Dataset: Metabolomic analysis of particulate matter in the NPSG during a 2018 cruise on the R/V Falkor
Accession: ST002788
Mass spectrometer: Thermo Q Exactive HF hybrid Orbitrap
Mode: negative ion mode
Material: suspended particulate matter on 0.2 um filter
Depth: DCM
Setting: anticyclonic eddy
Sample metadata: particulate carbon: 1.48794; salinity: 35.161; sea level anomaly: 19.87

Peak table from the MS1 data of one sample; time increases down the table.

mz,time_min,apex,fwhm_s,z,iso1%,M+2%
149.994,4.77,2.6e5,76,-,-,-
285.135,4.77,1.3e5,20,-,-,-
151.039,4.77,1.1e5,13,-,-,-
99.019,4.79,1.6e5,6,-,-,-
612.798,4.79,1.0e5,9,-,-,-
128.034,4.80,1.1e5,23,-,-,-
389.182,4.80,9.5e4,11,-,-,-
157.015,4.80,7.7e4,9,-,-,-
61.010,4.84,2.0e5,11,-,-,-
347.886,4.84,1.4e5,15,-,-,-
312.902,4.84,1.0e5,10,-,-,-
311.169,4.84,9.7e4,13,-,-,-
60.974,4.85,1.8e5,51,-,-,-
186.078,4.85,1.8e5,5,-,-,-
61.004,4.85,1.5e5,14,-,-,-
154.947,4.85,1.2e5,7,-,-,-
61.027,4.87,3.5e5,18,-,-,-
60.957,4.87,2.4e5,9,-,-,-
215.165,4.88,1.2e5,17,-,-,-
331.140,4.88,7.7e4,5,-,-,-
101.023,4.91,1.6e5,18,-,-,-
200.173,4.91,1.6e5,122,-,-,-
117.055,4.91,1.3e5,71,-,-,-
363.167,4.93,1.4e5,20,-,-,-
182.964,4.94,8.5e4,11,-,-,-
105.045,4.96,5.7e5,5,-,-,-
130.040,4.96,5.7e5,5,-,-,-
171.067,4.96,4.3e5,4,-,-,-
133.051,4.96,3.9e5,5,-,-,-
131.035,4.96,3.2e5,7,-,-,-
162.067,4.96,2.5e5,5,-,-,-
144.056,4.96,2.2e5,6,-,-,-
60.976,4.96,1.5e5,20,-,-,-
96.056,4.96,1.4e5,19,-,-,-
101.034,4.96,1.4e5,108,-,-,-
191.092,4.96,1.2e5,4,-,-,-
60.869,4.98,5.7e5,6,-,-,-
227.330,4.98,1.9e5,38,-,-,-
229.144,4.98,1.6e5,143,-,-,-
64.000,4.98,1.3e5,15,-,-,-
